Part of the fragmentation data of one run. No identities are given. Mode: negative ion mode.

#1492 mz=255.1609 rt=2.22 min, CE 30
#MZ,relative abundance
213.065,100.00

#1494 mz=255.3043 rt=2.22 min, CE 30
#MZ,relative abundance
255.233,100.00
255.297,1.09
255.284,0.73
255.151,0.67
255.183,0.56

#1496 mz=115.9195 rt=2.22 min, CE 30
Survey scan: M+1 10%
#MZ,relative abundance
115.920,100.00
89.013,39.30
99.924,21.75
103.143,5.95

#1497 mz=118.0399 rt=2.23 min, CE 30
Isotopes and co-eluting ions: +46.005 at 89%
#MZ,relative abundance
118.040,100.00
91.029,52.88
100.925,50.49

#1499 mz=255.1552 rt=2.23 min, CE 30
#MZ,relative abundance
255.233,100.00
255.298,0.79
255.170,0.72
255.182,0.60
255.283,0.58
255.311,0.57

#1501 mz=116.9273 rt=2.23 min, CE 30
#MZ,relative abundance
116.927,100.00
99.925,22.39
90.009,1.40

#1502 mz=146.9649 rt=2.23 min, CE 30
#MZ,relative abundance
123.411,100.00
135.320,87.61
96.559,78.66

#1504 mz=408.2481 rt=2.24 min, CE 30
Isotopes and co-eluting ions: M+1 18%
#MZ,relative abundance
408.248,100.00
182.084,58.79
267.187,48.71
323.146,2.55
326.239,2.41
176.155,2.39

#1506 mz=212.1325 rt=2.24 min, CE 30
#MZ,relative abundance
148.112,100.00
146.097,46.82
92.049,31.21
141.000,30.83
136.043,22.38
156.012,19.03

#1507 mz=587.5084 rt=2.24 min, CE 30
#MZ,relative abundance
255.233,100.00
213.749,16.35

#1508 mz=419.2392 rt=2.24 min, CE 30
#MZ,relative abundance
255.233,100.00
337.236,65.38
141.016,28.03

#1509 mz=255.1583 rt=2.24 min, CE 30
#MZ,relative abundance
255.233,100.00
255.168,1.17
255.316,0.62

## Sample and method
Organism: Homo sapiens
MS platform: Thermo Q Exactive HF hybrid Orbitrap
Study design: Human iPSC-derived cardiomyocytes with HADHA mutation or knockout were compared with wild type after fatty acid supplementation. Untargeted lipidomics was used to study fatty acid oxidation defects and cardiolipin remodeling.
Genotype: HADHA mutant
Material: iPSC-derived cardiomyocytes
Mass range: lowmz
Time: 6 days
Treatment: fatty acid supplementation
Method: reversed phase C18, negative mode
Project: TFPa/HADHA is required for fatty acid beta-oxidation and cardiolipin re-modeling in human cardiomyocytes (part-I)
